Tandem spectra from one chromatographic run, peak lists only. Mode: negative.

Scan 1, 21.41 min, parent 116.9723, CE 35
59.013:100 73.029:37 99.925:71 99.948:31

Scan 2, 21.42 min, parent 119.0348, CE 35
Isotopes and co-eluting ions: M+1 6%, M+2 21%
59.014:100

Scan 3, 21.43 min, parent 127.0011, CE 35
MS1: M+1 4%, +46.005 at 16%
51.523:14 53.462:12 54.141:13 57.341:12 57.425:11 59.014:100 63.705:13 69.773:14 71.460:11 72.675:12 119.132:13 122.714:14

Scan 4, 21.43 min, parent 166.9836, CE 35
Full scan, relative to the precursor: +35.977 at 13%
90.043:61 118.014:58 148.973:100 153.897:65

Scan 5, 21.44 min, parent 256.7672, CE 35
59.014:100 63.042:13 108.902:86

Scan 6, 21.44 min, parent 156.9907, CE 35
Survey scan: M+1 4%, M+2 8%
59.014:100

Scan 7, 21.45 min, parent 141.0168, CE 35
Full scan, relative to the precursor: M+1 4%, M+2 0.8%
59.014:100

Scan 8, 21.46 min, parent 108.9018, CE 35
50.366:79 53.616:90 54.465:70 60.984:77 76.969:80 95.239:74 98.436:86 103.384:77 104.025:100 106.541:81

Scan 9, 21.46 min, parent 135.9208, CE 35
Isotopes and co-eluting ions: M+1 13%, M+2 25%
60.036:16 61.988:100 71.992:19 73.026:15 114.145:18

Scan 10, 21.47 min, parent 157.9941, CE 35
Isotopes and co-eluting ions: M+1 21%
59.014:100 60.017:33

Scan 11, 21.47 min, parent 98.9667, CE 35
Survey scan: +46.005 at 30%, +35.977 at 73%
52.891:27 54.080:21 57.550:24 60.993:100 72.825:23

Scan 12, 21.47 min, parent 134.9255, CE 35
59.013:100 60.993:62 69.097:43 77.065:46 99.925:80 100.022:47 132.042:44

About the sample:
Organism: Vibrio cholerae
Mass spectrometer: Thermo Fusion Orbitrap
Run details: method: hilic neg; strain: N16961 background; genotype: wild type; material: bacterial cells; sample source: Bacterial origin
Title: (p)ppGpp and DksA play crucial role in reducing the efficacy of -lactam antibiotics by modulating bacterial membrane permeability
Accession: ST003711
